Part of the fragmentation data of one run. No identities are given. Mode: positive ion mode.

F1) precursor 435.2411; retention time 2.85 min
strong (>30%): 230.046 162.059
medium (5-30%): 282.031 264.021 244.168 231.049 208.064 203.107 190.053 110.076

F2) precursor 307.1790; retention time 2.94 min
strong (>30%): 162.059 137.064 112.092 70.071
medium (5-30%): 264.211 221.046 203.038 130.091 110.075 86.102

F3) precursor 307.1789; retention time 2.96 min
strong (>30%): 137.065 112.092 70.071
medium (5-30%): 307.179 221.047 203.037 162.059 120.086 110.076 86.103

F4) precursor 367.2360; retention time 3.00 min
strong (>30%): 367.239 350.210 179.122
medium (5-30%): 351.213 348.133 330.122 262.194 110.076 86.103 84.086

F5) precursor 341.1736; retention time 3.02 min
strong (>30%): 341.176 297.148 166.055 162.059 126.059 110.075 108.049 86.102
medium (5-30%): 138.060 122.065

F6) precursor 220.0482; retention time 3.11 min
strong (>30%): 202.022 146.065 128.055
medium (5-30%): 204.038 186.028 184.011 147.070 132.049 130.071 107.055

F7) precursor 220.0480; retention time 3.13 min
strong (>30%): 202.021 146.064 128.054
medium (5-30%): 204.037 186.026 184.011 147.068 132.048 107.055 91.058

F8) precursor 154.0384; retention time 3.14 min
strong (>30%): 146.064 132.050 130.069 129.061 128.054
medium (5-30%): 145.055 144.049 133.056 104.054 102.052

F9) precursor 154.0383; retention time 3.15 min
strong (>30%): 146.065 132.049 129.061 128.053
medium (5-30%): 144.048 133.056 130.068 105.049 104.053 102.052

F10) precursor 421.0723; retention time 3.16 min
strong (>30%): 266.036 248.027 136.079 120.085
medium (5-30%): 240.058 230.017 187.148 146.064 110.076 86.103

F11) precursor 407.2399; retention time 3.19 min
strong (>30%): 323.200 230.142 214.052 136.080 86.102
medium (5-30%): 212.130 164.110 146.065 120.085 110.076

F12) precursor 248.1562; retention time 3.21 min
strong (>30%): 225.095 155.123
medium (5-30%): 226.098 210.072 120.062 113.076 112.117 107.054 91.060 84.087

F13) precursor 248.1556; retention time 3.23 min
strong (>30%): 225.095 155.122
medium (5-30%): 226.098 210.071 131.054 113.076 112.117 107.054 91.060 84.087

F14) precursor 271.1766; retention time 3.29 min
strong (>30%): 191.075 155.123 150.072 112.117 107.054
medium (5-30%): 206.122 165.095 163.080 135.048 84.087

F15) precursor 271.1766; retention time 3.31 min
strong (>30%): 191.074 155.122 150.072 112.117 107.054
medium (5-30%): 165.095 163.080 135.049 121.069 84.087

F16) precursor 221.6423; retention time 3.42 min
strong (>30%): 162.059 107.054
medium (5-30%): 206.121 163.062 148.043 144.049 134.065 116.054
weak (<5%): 108.057

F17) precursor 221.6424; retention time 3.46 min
strong (>30%): 162.059 107.054
medium (5-30%): 206.122 163.063 148.045 144.049 134.064 116.054 108.056
weak (<5%): 121.070

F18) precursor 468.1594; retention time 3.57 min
strong (>30%): 468.160 455.256 236.132 206.121
medium (5-30%): 324.232 307.205 250.148 137.064 120.086 107.055

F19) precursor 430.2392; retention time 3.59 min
strong (>30%): 273.127 173.132 120.085 110.076 86.103
medium (5-30%): 285.137 257.144 229.157 136.080 129.106

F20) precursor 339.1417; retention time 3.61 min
strong (>30%): 254.113 251.109 245.109 228.105 208.054 190.042 172.033 120.086 116.075 86.102

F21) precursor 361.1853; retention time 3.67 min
strong (>30%): 361.185 289.165
medium (5-30%): 290.170 137.064 120.085 110.077 86.103
weak (<5%): 159.095 116.076

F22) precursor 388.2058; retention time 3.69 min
strong (>30%): 372.191 120.085 116.076
medium (5-30%): 386.184 373.194 282.158 199.076 194.054 136.079 110.076

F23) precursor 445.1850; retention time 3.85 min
strong (>30%): 445.186
medium (5-30%): 377.218 206.122 185.171 180.107 173.133 159.097 136.080 120.085 86.102

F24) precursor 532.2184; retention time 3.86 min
strong (>30%): 532.218
medium (5-30%): 530.197 263.143 245.153 243.174 225.163 132.071 130.091 120.085 116.075

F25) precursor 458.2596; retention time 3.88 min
strong (>30%): 187.112 159.096 86.102
medium (5-30%): 402.248 303.138 229.159 187.147 175.123 142.090 120.085

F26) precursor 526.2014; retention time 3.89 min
strong (>30%): 526.201
medium (5-30%): 218.106 120.086 110.077 86.102
weak (<5%): 331.190 201.128 180.107 177.058 136.080

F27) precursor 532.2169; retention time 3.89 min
strong (>30%): 532.219
medium (5-30%): 263.143 245.152 243.174 225.164 132.071 130.091 120.086 116.075 86.103

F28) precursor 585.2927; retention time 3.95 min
strong (>30%): 585.293 166.054
medium (5-30%): 541.269 295.168 251.143 167.057 138.060 122.065 120.085 116.075

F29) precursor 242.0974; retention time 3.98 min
strong (>30%): 197.016 179.006 137.064
medium (5-30%): 229.089 215.027 211.079 160.996 138.068 122.041 94.047

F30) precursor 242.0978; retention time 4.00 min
strong (>30%): 197.016 179.005 137.064
medium (5-30%): 229.089 215.026 211.077 187.079 160.996 150.073 122.041

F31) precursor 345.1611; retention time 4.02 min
strong (>30%): 273.171
medium (5-30%): 274.174 264.128 228.051 208.053 207.102 172.033 120.086 116.076
weak (<5%): 190.043

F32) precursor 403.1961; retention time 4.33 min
strong (>30%): 403.198 331.175
medium (5-30%): 401.287 345.194 332.178 273.171 226.093 146.065 120.086 119.090

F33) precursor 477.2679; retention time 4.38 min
strong (>30%): 477.269 405.248
medium (5-30%): 406.251 369.198 351.186 120.085
weak (<5%): 433.162 407.260 333.175 116.075

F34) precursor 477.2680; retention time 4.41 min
strong (>30%): 477.269 405.248
medium (5-30%): 406.250 351.187
weak (<5%): 475.263 451.165 369.196 187.148 120.085 116.078

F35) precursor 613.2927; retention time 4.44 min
strong (>30%): 613.300 536.236 462.270 366.155 365.150 343.169 210.080
medium (5-30%): 591.317 490.232 120.085

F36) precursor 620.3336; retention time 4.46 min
strong (>30%): 620.336 472.282 455.271 454.272 277.194 206.121
medium (5-30%): 520.271 473.285 466.235 373.179

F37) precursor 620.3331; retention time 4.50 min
strong (>30%): 520.268 502.260 484.249 472.283 466.235 454.271 373.177 277.194 250.111 206.121

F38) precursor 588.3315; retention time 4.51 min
strong (>30%): 343.168
medium (5-30%): 467.241 466.235 344.172

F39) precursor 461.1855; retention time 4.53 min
strong (>30%): 461.187
medium (5-30%): 393.158 384.659 373.150 372.154 364.142 228.051 137.066 130.054 120.086

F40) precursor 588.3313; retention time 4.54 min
strong (>30%): 343.168
medium (5-30%): 467.242 466.236 344.173
weak (<5%): 468.250

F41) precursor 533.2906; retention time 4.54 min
strong (>30%): 533.291 408.279
medium (5-30%): 531.326 531.285 409.282 407.295 247.172 229.163 144.106 126.027

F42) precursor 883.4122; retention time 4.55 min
strong (>30%): 618.254 617.250 439.188 323.093
medium (5-30%): 589.257 493.198 440.190 422.163 324.098 315.137

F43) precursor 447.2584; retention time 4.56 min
strong (>30%): 447.259 375.237
medium (5-30%): 376.240 351.186 156.082 134.032 110.076
weak (<5%): 445.261 395.298 293.212

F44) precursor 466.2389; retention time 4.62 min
strong (>30%): 345.147 225.163 181.138 169.138
medium (5-30%): 279.174 273.167 253.158 160.083 112.081 86.102

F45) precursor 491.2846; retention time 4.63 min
strong (>30%): 491.284 419.264
medium (5-30%): 489.315 420.268 369.198 351.188 261.165 233.167 120.085
weak (<5%): 116.077

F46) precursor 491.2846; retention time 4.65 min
strong (>30%): 491.285 419.264
medium (5-30%): 420.266 369.199 351.187 233.169
weak (<5%): 489.315 421.271 367.132 333.177

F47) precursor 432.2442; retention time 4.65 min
strong (>30%): 229.059 228.051
medium (5-30%): 432.246 414.232 293.214 258.120 240.107 230.064 165.095 109.106

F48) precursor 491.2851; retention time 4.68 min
strong (>30%): 491.284 419.263
medium (5-30%): 420.266 405.195 387.187 369.195 368.137 367.130 351.185 258.190

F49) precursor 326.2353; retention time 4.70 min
strong (>30%): 228.052 180.106 159.122 151.116 133.105 132.106 107.090 93.076 86.102
medium (5-30%): 135.122

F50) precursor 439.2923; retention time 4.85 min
strong (>30%): 131.075 123.048
medium (5-30%): 439.292 335.219 277.183 231.113 137.064 132.077 103.080 85.034

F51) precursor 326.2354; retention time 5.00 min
strong (>30%): 177.132 159.121 149.137 135.122 133.106 132.107 107.091 93.075 86.102
medium (5-30%): 151.117

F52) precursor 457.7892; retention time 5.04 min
strong (>30%): 389.253
medium (5-30%): 455.266 447.248 390.260 387.237 363.216 355.266 351.187 149.101 131.076

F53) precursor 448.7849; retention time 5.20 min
strong (>30%): 447.244 429.233 355.265
medium (5-30%): 445.227 430.235 411.224 159.122 147.121 140.110 124.080

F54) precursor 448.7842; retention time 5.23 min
strong (>30%): 447.243 445.229 429.231 355.265
medium (5-30%): 411.223 353.249 159.121 140.111 133.105 124.081

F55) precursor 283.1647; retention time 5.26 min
strong (>30%): 224.128 215.123 206.118
medium (5-30%): 233.132 223.120 200.117 197.111 196.100 159.121 95.090

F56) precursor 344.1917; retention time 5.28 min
strong (>30%): 239.151 222.189
medium (5-30%): 284.171 240.199 240.151 187.040 155.147 139.026 107.089 95.091

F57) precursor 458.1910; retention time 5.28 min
strong (>30%): 353.202 335.191
medium (5-30%): 354.208 336.199 333.158 317.184 269.224 159.121 156.141 149.101

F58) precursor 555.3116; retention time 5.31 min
strong (>30%): 555.312
medium (5-30%): 333.210 189.168 144.107 133.105 130.054 122.031 119.089 105.074 85.034

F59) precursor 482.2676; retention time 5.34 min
strong (>30%): 353.202 335.192
medium (5-30%): 354.206 336.195 317.183 289.194 188.148 176.111 158.101
weak (<5%): 318.186

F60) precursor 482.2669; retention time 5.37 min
strong (>30%): 353.203 335.192
medium (5-30%): 354.203 336.195 318.187 317.182 289.194 241.158 176.111 162.116

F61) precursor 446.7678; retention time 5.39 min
strong (>30%): 445.229 429.231 355.266 161.137
medium (5-30%): 427.218 411.222 371.260 353.250 335.241 147.121

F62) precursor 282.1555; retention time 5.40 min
strong (>30%): 232.127 223.121 214.117
medium (5-30%): 213.115 205.107 204.114 195.105 180.085 149.100 145.105

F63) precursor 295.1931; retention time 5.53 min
strong (>30%): 123.049
medium (5-30%): 249.102 224.129 203.114 191.064 174.095 154.080 137.063 134.065 124.052

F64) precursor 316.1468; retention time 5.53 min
strong (>30%): 240.056 180.106
medium (5-30%): 242.072 224.063 222.047 206.053 204.039 181.108 138.094 124.080

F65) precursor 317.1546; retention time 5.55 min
strong (>30%): 240.058 180.106
medium (5-30%): 258.070 242.073 224.064 222.048 204.038 181.111 138.097 124.079

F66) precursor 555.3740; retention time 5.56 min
strong (>30%): 455.314 131.075
medium (5-30%): 456.320 335.224 333.207 180.106 144.106 130.055 103.079 85.034

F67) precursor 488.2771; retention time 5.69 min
strong (>30%): 485.319 162.117 116.075 86.102
medium (5-30%): 486.318 393.263 335.192 232.136 151.081 70.072

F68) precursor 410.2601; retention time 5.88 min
strong (>30%): 355.265 309.261 145.105
medium (5-30%): 401.252 392.251 356.270 337.254 215.182 199.152 149.137

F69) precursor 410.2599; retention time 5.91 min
strong (>30%): 355.265 335.239 326.257 325.255 309.259 161.138 159.122 147.121 145.105 133.106

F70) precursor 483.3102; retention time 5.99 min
strong (>30%): 483.309
medium (5-30%): 481.292 478.214 460.203 353.200 335.192 333.243 189.130 149.100
weak (<5%): 435.247

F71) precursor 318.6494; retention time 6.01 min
strong (>30%): 282.030 264.021
medium (5-30%): 300.045 256.052 246.010 238.041 222.012 220.033 202.018 119.090

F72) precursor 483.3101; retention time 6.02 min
strong (>30%): 483.309
medium (5-30%): 481.296 478.219 460.209 353.207 335.191 333.243 189.132 149.100 109.105

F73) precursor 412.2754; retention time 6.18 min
strong (>30%): 358.284 357.281
medium (5-30%): 355.264 215.181 175.152 161.137 149.137 147.121 135.122 133.104

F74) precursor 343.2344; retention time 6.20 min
strong (>30%): 335.192 325.220 95.090
medium (5-30%): 336.194 317.184 302.223 247.092 215.999 93.075 81.077

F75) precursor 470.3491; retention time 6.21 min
strong (>30%): 470.350 85.034
medium (5-30%): 468.289 447.244 379.249 277.219 149.136 144.107 135.121 121.105

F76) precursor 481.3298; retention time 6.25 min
strong (>30%): 481.329 306.282
medium (5-30%): 397.273 307.285 184.077
weak (<5%): 398.276 308.290 299.258 191.107 149.102

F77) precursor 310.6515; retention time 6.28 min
strong (>30%): 266.037 248.026 238.043
medium (5-30%): 240.056 222.048 220.032 204.038 202.022 145.105 123.048

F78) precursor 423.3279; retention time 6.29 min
strong (>30%): 149.100
medium (5-30%): 203.146 201.167 189.131 157.105 150.105 149.134 121.104 107.090 93.075

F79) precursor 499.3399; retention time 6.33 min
strong (>30%): 499.341 497.314
medium (5-30%): 497.802 461.799 461.294
weak (<5%): 481.333 479.314 333.243 195.007 175.152

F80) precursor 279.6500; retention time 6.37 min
strong (>30%): 184.079 125.005 86.102
medium (5-30%): 240.105 228.982 216.983 180.961 154.948 136.935 104.112

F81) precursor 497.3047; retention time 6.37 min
strong (>30%): 497.310 184.078
medium (5-30%): 495.362 495.310 461.794 461.294 449.261 367.220 333.243 131.075

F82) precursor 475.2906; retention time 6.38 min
strong (>30%): 475.294 337.275 306.282
medium (5-30%): 473.329 439.782 439.282 431.253 240.100 184.076 149.099

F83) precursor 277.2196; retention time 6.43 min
strong (>30%): 198.973 184.077 136.936 125.004 104.113
medium (5-30%): 229.058 216.983 180.962 162.949 154.945

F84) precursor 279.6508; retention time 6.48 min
strong (>30%): 184.078 104.112
medium (5-30%): 216.982 198.972 180.961 154.946 136.936 125.005 112.996 86.103

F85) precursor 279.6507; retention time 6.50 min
strong (>30%): 216.982 184.077 180.961 136.936 125.005 104.112
medium (5-30%): 198.971 172.956 112.996 86.102

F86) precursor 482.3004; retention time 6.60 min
strong (>30%): 482.300 446.287 308.298
medium (5-30%): 479.269 446.795 309.302 230.120 201.100 149.101 131.074

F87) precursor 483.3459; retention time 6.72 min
strong (>30%): 483.345
medium (5-30%): 481.328 308.296
weak (<5%): 446.292 397.273 339.293 309.300 177.115 133.092 89.065

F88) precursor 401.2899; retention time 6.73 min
strong (>30%): 401.290
medium (5-30%): 383.337 213.168 175.152 173.135 161.139 159.121 147.121 133.108 109.106

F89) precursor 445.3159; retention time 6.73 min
strong (>30%): 445.314
medium (5-30%): 203.147 189.130 175.116 165.094 151.080 149.100
weak (<5%): 190.135 85.035 81.077

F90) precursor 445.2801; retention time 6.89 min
strong (>30%): 445.280
medium (5-30%): 425.348 409.770 409.269 230.122 201.100 189.132 175.119 165.094 149.102

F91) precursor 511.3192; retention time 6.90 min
strong (>30%): 511.318
medium (5-30%): 475.303 184.077
weak (<5%): 509.284 482.808 475.808 303.138 233.174 186.025 117.096

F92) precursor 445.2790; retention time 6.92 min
strong (>30%): 445.280
medium (5-30%): 409.772 409.269 322.169 230.119 201.100 189.130 181.084 165.095 149.100

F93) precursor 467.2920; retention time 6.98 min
strong (>30%): 467.294
medium (5-30%): 465.302 438.287 293.308 292.303 284.127 189.132 161.136 149.099
weak (<5%): 121.106

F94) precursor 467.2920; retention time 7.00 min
strong (>30%): 467.293
medium (5-30%): 465.297 389.215 293.306 292.303 189.133 149.099

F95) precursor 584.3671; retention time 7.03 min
strong (>30%): 584.367 548.357
medium (5-30%): 549.356 548.859 131.074
weak (<5%): 549.859 299.145 259.142 230.120 89.066

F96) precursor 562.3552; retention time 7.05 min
strong (>30%): 562.356 526.344
medium (5-30%): 526.846 131.076
weak (<5%): 527.344 367.341 230.122 201.098 181.084 103.079

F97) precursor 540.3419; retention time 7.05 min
strong (>30%): 540.342
medium (5-30%): 505.332 504.833 504.332 131.075
weak (<5%): 201.102 133.092 117.096 103.080 89.067

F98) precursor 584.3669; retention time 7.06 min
strong (>30%): 584.368
medium (5-30%): 549.360 548.858 548.358 133.091 131.074
weak (<5%): 299.141 230.119 177.116 103.081

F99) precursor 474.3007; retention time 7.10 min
strong (>30%): 474.301 438.791 438.290
medium (5-30%): 439.294 165.095 131.076
weak (<5%): 471.255 259.139 201.102 174.098

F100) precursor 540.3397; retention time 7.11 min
strong (>30%): 540.340
medium (5-30%): 504.829 504.331
weak (<5%): 511.837 511.337 505.332 361.186 131.074 117.096 87.049

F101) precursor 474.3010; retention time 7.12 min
strong (>30%): 474.300 438.290
medium (5-30%): 439.297 438.794 230.121 181.085 131.074
weak (<5%): 201.100 174.092 165.092

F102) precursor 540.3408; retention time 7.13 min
strong (>30%): 540.340
weak (<5%): 511.842 511.335 504.838 504.332 361.187 313.204 175.135 131.076 117.094

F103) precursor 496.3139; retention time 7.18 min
strong (>30%): 496.312
medium (5-30%): 460.309 449.263
weak (<5%): 467.812 467.317 389.215 184.078 149.137 147.121 117.060

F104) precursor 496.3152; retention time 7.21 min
strong (>30%): 496.314
medium (5-30%): 449.261
weak (<5%): 494.333 493.293 467.305 460.297 447.255 431.251 155.013 131.075

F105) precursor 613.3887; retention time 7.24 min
strong (>30%): 613.385
medium (5-30%): 577.876 577.376 131.075
weak (<5%): 578.874 578.380 441.328 230.117 201.098 103.081

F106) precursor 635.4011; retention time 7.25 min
strong (>30%): 635.400
medium (5-30%): 600.389 599.889 599.388 131.074
weak (<5%): 632.459 357.236 230.122 175.136 103.082

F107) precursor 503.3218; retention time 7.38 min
strong (>30%): 503.321 467.311
medium (5-30%): 468.316 467.812 131.075
weak (<5%): 501.363 461.268 230.121 117.095 103.082

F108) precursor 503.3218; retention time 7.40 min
strong (>30%): 503.322 467.310
medium (5-30%): 501.349 468.315 467.816 461.267 131.076
weak (<5%): 500.383 443.257 201.100

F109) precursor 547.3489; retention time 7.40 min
strong (>30%): 547.349
medium (5-30%): 487.283 184.077 104.112
weak (<5%): 511.336 505.327 491.281 375.202 175.136 117.097

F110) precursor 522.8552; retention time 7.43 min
strong (>30%): 184.077
medium (5-30%): 506.359 341.310 104.112
weak (<5%): 496.830 496.335 185.081 125.004 117.097

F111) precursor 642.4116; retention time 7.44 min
strong (>30%): 642.409
medium (5-30%): 607.398 606.896 606.400 469.367 165.095 131.075
weak (<5%): 403.233 117.097 103.082

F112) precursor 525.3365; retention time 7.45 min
strong (>30%): 525.337 184.077
medium (5-30%): 341.307 185.079 104.112
weak (<5%): 506.364 496.836 496.336 447.262 258.111

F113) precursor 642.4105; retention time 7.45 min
strong (>30%): 642.408 469.367
medium (5-30%): 607.403 606.904 606.397 470.370 165.095 131.076
weak (<5%): 166.097 103.080

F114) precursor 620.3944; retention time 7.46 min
strong (>30%): 620.397
medium (5-30%): 585.392 584.888 584.387 131.075
weak (<5%): 558.023 230.120 193.117 189.117 175.137

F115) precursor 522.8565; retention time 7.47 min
strong (>30%): 184.077
medium (5-30%): 496.332 341.310 185.079 125.004 104.112
weak (<5%): 506.363 131.075 117.096 86.104

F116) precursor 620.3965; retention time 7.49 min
strong (>30%): 620.395
medium (5-30%): 585.389 584.885 584.385 371.211 353.203 131.075
weak (<5%): 558.024 327.178 230.121

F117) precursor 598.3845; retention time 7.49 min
strong (>30%): 598.382
medium (5-30%): 562.873 562.374 131.075
weak (<5%): 563.370 279.237 259.145 230.117 175.139 103.081

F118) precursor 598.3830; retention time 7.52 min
strong (>30%): 598.383
medium (5-30%): 562.876 562.368 131.075
weak (<5%): 563.375 403.353 261.227 230.127 175.137 117.097

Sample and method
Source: Mus musculus
Mass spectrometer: impact
Run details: method: LC-MS C18 positive ESI, maXis Impact; extract: 50% methanol; infection phase: post; material: feces; latitude and longitude as deposited: 32.84 N, 117.26 W; health: healthy; time: day 64 post-infection; treatment: uninfected control
MassIVE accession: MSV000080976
